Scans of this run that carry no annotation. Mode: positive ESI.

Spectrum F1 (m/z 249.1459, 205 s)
249.142:999 179.107:209 235.175:190 132.053:152 156.084:152

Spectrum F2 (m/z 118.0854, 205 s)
118.086:999 77.028:103

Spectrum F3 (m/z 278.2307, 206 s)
278.227:999 232.171:348 258.098:214 86.061:187 213.129:179 225.096:174 261.141:150 237.186:145 207.144:142 211.082:127 251.109:127 199.138:124 156.010:103 204.167:103 237.083:97 155.105:92 197.063:92 261.065:92 248.131:66 159.112:45

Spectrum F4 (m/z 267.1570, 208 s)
267.154:999 224.094:179 205.190:102 113.022:100 165.124:100 175.070:100 191.170:100 150.013:92 101.070:86 243.063:82 245.100:72 249.106:52 249.163:46 231.095:36 164.069:34

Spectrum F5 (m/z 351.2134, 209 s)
351.211:999 349.195:718 197.993:208 251.149:202 135.078:193 333.206:188 111.086:182 253.137:176 267.130:167 327.156:161 230.144:155 335.185:146 335.149:129 291.157:123 301.154:120 185.114:117 285.354:111 349.138:108 305.131:105 334.212:103 293.167:91 347.056:73

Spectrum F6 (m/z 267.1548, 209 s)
267.153:999 107.053:245 105.071:233 156.083:230 252.130:218 137.055:191 149.130:188 207.132:180 265.145:174 124.116:168 233.209:150 249.140:144 168.076:117 213.120:108 249.190:99 143.106:66 218.879:33

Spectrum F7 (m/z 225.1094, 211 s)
225.112:999 179.109:134 97.099:114 207.143:108 158.987:104 119.087:92 111.121:89 167.142:89 207.177:73 219.070:67 197.118:63 209.185:55 180.104:51 209.156:48 207.097:44 121.063:32 121.098:29 156.074:19

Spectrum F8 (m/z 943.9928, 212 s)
943.994:999 177.095:181 151.076:157 187.101:143 156.089:130 246.145:124 411.661:119 523.331:104 691.348:102 123.081:96 521.228:96 337.133:95 554.334:95 365.206:93 564.189:90 106.078:87 284.153:87 480.972:87 392.107:86 181.058:84 859.462:83 302.150:81

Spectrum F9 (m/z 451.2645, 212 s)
449.250:999 179.106:287 123.079:263 205.102:256 295.116:246 313.977:240 362.224:236 219.141:230 231.102:230 147.073:216 433.260:216 344.268:209 433.110:202 393.191:196 337.125:192 191.096:182 323.179:179 353.184:179 431.243:179 391.201:175 386.090:169 203.036:159

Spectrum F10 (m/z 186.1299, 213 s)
163.115:999 145.104:195 123.078:123 186.134:123 141.123:113 179.978:107 181.129:92 162.894:84

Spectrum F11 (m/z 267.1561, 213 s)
267.156:999 111.119:168 251.236:142 146.043:138 171.118:123 129.054:118 111.080:117 265.093:117 212.117:108 259.170:105 121.101:104 183.096:104 115.071:100 110.067:99 133.106:94 149.134:92 236.146:92 165.031:91 249.180:81 162.138:78 237.227:74 265.142:60

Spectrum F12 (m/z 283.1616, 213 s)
223.130:999 224.132:120 243.234:93 225.221:81 281.182:79 97.068:63 163.138:53 85.103:50 134.061:48 281.132:45 223.248:44 223.090:40 239.150:39 207.178:38 161.093:37 190.899:37 223.209:36 204.143:34 263.162:32 173.145:29 265.187:29 226.089:25

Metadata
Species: Homo sapiens
Acquired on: maXis
Preparation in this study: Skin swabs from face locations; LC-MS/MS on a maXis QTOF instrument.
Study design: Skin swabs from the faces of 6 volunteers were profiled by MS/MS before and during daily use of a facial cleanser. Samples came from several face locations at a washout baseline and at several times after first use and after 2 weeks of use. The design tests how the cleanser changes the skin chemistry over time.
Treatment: Colgate facial cleanser
Material: facial skin swab
Time: day 14, 88 hours after use
Project: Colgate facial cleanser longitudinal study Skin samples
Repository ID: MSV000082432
